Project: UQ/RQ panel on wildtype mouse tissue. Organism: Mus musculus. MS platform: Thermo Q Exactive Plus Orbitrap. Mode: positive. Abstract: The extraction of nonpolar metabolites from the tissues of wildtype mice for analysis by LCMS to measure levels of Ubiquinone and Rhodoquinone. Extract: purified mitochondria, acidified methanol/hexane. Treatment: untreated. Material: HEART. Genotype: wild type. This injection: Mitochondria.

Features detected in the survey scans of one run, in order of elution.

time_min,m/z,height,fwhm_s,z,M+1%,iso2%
4.43,780.662,3.1e4,4,1,69,-
4.43,862.646,3.0e4,9,-,-,-
4.43,840.668,3.0e4,5,-,-,-
4.43,640.572,2.7e4,3,-,-,-
4.43,930.706,2.5e4,6,-,-,-
4.43,866.154,2.5e4,7,-,-,-
4.43,958.726,2.2e4,7,-,-,-
4.44,922.701,5.2e4,7,-,-,-
4.44,852.695,4.5e4,4,-,-,-
4.44,615.623,4.2e4,2,-,-,-
4.44,736.628,4.1e4,4,-,-,-
4.44,628.409,3.9e4,3,-,-,-
4.44,676.522,3.6e4,7,-,-,-
4.44,897.715,3.5e4,7,-,-,-
4.44,843.641,3.1e4,5,-,-,-
4.44,840.565,2.6e4,5,-,-,-
4.44,756.621,2.5e4,4,-,-,-
4.44,912.731,2.4e4,7,1,87,-
4.44,990.751,2.1e4,6,-,-,-
4.44,929.698,2.1e4,9,-,-,-
4.44,933.687,2.1e4,7,-,-,-
4.44,953.735,2.0e4,4,-,-,-
4.44,983.720,2.0e4,10,-,-,-
4.44,994.751,1.9e4,3,-,-,-
4.44,966.725,1.8e4,8,-,-,-
4.45,719.383,8.4e4,2,-,-,-
4.45,665.454,7.4e4,9,-,-,-
4.45,682.434,3.1e4,2,-,-,-
4.45,693.456,3.0e4,7,-,-,-
4.45,854.562,2.6e4,4,-,-,-
4.45,980.736,2.5e4,10,-,-,-
4.45,948.733,2.0e4,9,-,-,-
4.45,944.705,1.9e4,3,-,-,-
4.46,976.737,2.4e4,4,-,-,-
4.46,939.715,2.3e4,4,-,-,-
4.46,700.425,2.0e4,3,-,-,-
4.46,711.204,1.8e4,9,-,-,-
4.47,724.471,8.7e4,4,-,-,-
4.47,741.560,7.5e4,2,-,-,-
4.47,669.412,6.0e4,4,-,-,-
4.47,838.705,4.8e4,4,-,-,-
4.47,655.368,2.9e4,6,-,-,-
4.48,689.520,6.2e4,12,-,-,-
4.48,725.462,4.9e4,3,-,-,-
4.48,789.604,4.7e4,4,-,-,-
4.48,640.560,4.5e4,2,-,-,-
4.48,790.582,3.8e4,6,-,-,-
4.48,964.731,3.3e4,9,-,-,-
4.48,859.683,2.5e4,6,-,-,-
4.48,607.561,2.4e4,6,-,-,-
4.48,712.205,1.8e4,7,-,-,-
4.48,655.017,1.8e4,6,-,-,-
4.49,608.571,6.6e4,6,-,-,-
4.49,650.583,3.2e4,5,-,-,-
4.49,713.062,1.9e4,3,-,-,-
4.50,653.597,3.4e4,3,-,-,-
4.50,664.584,3.2e4,4,-,-,-
4.50,693.600,2.8e4,2,-,-,-
4.51,731.559,8.7e4,4,-,-,-
4.51,768.649,8.4e4,2,-,-,-
4.51,744.445,8.1e4,2,-,-,-
4.51,821.580,7.5e4,5,-,-,-
4.51,738.634,5.6e4,6,-,-,-
4.51,795.691,5.3e4,4,-,-,-
4.51,865.711,4.4e4,5,-,-,-
4.51,625.586,4.1e4,4,-,-,-
4.51,709.272,3.5e4,10,-,-,-
4.51,692.615,2.9e4,4,-,-,-
4.51,723.636,2.7e4,5,-,-,-
4.51,762.265,1.7e4,10,-,-,-
4.52,848.635,9.0e4,6,-,-,-
4.52,874.627,7.8e4,4,-,-,-
4.52,930.717,7.6e4,6,-,-,-
4.52,717.553,7.4e4,6,-,-,-
4.52,929.717,6.5e4,2,-,-,-
4.52,732.542,6.5e4,6,-,-,-
4.52,629.560,5.7e4,6,-,-,-
4.52,743.590,5.7e4,7,-,-,-
4.52,626.571,5.1e4,6,-,-,-
4.52,761.275,4.0e4,18,-,-,-
4.52,737.648,4.0e4,7,-,-,-
4.52,610.532,3.9e4,3,-,-,-
4.52,675.504,3.8e4,4,-,-,-
4.52,879.581,3.4e4,7,-,-,-
4.52,630.542,2.7e4,8,-,-,-
4.52,674.240,2.1e4,15,-,-,-
4.52,763.260,1.7e4,5,-,-,-
4.53,817.469,8.7e4,10,1,53,-
4.53,928.726,8.3e4,4,-,-,-
4.53,757.273,7.4e4,7,1,55,-
4.53,926.735,7.3e4,6,-,-,-
4.53,885.709,7.0e4,6,-,-,-
4.53,955.727,6.1e4,6,-,-,-
4.53,749.508,6.1e4,6,-,-,-
4.53,707.485,6.0e4,3,-,-,-
4.53,998.754,5.7e4,6,-,-,-
4.53,904.673,5.7e4,3,-,-,-
4.53,994.764,5.6e4,6,-,-,-
4.53,734.192,4.7e4,12,-,-,-
4.53,669.420,3.8e4,5,-,-,-
4.53,687.390,2.8e4,4,-,-,-
4.53,735.637,2.0e4,2,-,-,-
4.53,789.294,1.8e4,27,-,-,-
4.54,852.709,8.9e4,6,-,-,-
4.54,727.598,8.7e4,4,-,-,-
4.54,662.566,8.7e4,4,-,-,-
4.54,921.728,8.6e4,6,-,-,-
4.54,645.502,8.5e4,7,-,-,-
4.54,992.742,8.3e4,6,-,-,-
4.54,894.750,8.3e4,6,-,-,-
4.54,927.740,8.1e4,9,-,-,-
4.54,948.751,8.1e4,5,-,-,-
4.54,966.747,7.8e4,6,-,-,-
4.54,886.684,7.8e4,4,-,-,-
4.54,917.706,7.4e4,4,-,-,-
4.54,820.598,7.2e4,4,-,-,-
4.54,819.619,7.2e4,6,-,-,-
4.54,893.742,6.9e4,5,-,-,-
4.54,855.680,6.7e4,4,-,-,-
4.54,711.577,6.7e4,2,-,-,-
4.54,987.729,6.6e4,6,1,100,95
4.54,924.742,6.4e4,5,-,-,-
4.54,884.712,6.0e4,9,-,-,-
4.54,791.581,5.7e4,6,-,-,-
4.55,959.765,8.6e4,5,-,-,-
4.55,942.719,8.6e4,6,-,-,-
4.55,752.672,8.6e4,4,-,-,-
4.55,706.508,8.4e4,6,-,-,-
4.55,980.778,8.2e4,6,-,-,-
4.55,943.722,8.2e4,6,1,89,82
4.55,790.600,8.1e4,7,-,-,-
4.55,734.570,7.9e4,6,-,-,-
4.55,976.753,7.8e4,6,1,65,-
4.55,916.697,7.8e4,4,-,-,-
4.55,725.246,7.7e4,10,-,-,-
4.55,990.733,7.4e4,6,1,82,-
4.55,775.580,7.4e4,6,-,-,-
4.55,841.682,7.4e4,2,-,-,-
4.55,925.726,7.3e4,7,-,-,-
4.55,708.635,6.9e4,6,1,40,-
4.55,622.580,6.5e4,12,-,-,-
4.55,931.704,6.3e4,7,-,-,-
4.55,996.774,6.3e4,4,-,-,-
4.55,670.559,6.0e4,7,-,-,-
4.55,909.734,5.9e4,8,-,-,-
4.55,913.724,5.9e4,6,-,-,-
4.55,718.552,5.5e4,4,-,-,-
4.55,681.611,5.3e4,8,-,-,-
4.55,998.767,5.2e4,4,-,-,-
4.55,878.689,5.0e4,2,-,-,-
4.55,727.249,4.9e4,10,-,-,-
4.55,606.555,4.7e4,14,-,-,-
4.55,623.584,4.3e4,9,-,-,-
4.55,650.608,4.2e4,4,-,-,-
4.55,680.182,4.1e4,9,-,-,-
4.55,675.518,3.8e4,4,-,-,-
4.55,651.607,3.5e4,6,-,-,-
4.55,712.211,3.2e4,11,1,64,-
4.55,678.166,3.1e4,6,-,-,-
4.55,748.520,3.0e4,2,-,-,-
4.55,732.232,2.7e4,6,-,-,-
4.55,733.163,2.7e4,6,-,-,-
4.55,682.179,1.9e4,9,-,-,-
4.55,695.192,1.9e4,3,-,-,-
4.56,902.667,7.6e4,6,-,-,-
4.56,809.684,4.9e4,6,-,-,-
4.56,669.540,4.6e4,6,-,-,-
4.56,657.560,4.2e4,3,-,-,-
4.56,677.595,2.3e4,7,-,-,-
4.56,735.191,2.2e4,11,-,-,-
4.57,876.650,8.1e4,9,-,-,-
4.57,750.658,7.2e4,10,-,-,-
4.57,736.655,6.1e4,8,-,-,-
4.57,724.637,5.7e4,10,1,36,-
4.58,875.655,7.5e4,6,-,-,-
4.58,723.492,4.1e4,5,-,-,-
4.58,648.579,3.9e4,9,-,-,-
4.58,765.684,3.8e4,5,-,-,-
4.58,941.827,3.5e4,4,-,-,-
4.58,732.638,3.5e4,5,-,-,-
4.58,697.596,3.1e4,3,-,-,-
4.59,662.444,7.9e4,2,-,-,-
4.59,666.612,4.5e4,5,-,-,-
4.60,706.627,6.8e4,9,-,-,-
4.60,825.681,5.5e4,4,-,-,-
4.60,735.528,3.3e4,6,-,-,-
4.61,848.622,3.4e4,4,-,-,-
4.61,630.551,3.3e4,3,-,-,-
4.61,747.558,2.6e4,7,-,-,-
4.61,678.248,2.2e4,8,-,-,-
4.61,703.170,2.2e4,10,-,-,-
4.62,730.424,7.5e4,66,-,-,-
4.62,764.675,6.9e4,10,-,-,-
4.62,733.547,6.9e4,8,-,-,-
4.62,868.752,5.7e4,4,-,-,-
4.62,611.461,5.1e4,4,-,-,-
4.62,803.595,4.8e4,2,-,-,-
4.62,702.549,4.1e4,4,-,-,-
4.62,727.605,3.9e4,4,-,-,-
4.62,879.581,3.8e4,6,-,-,-
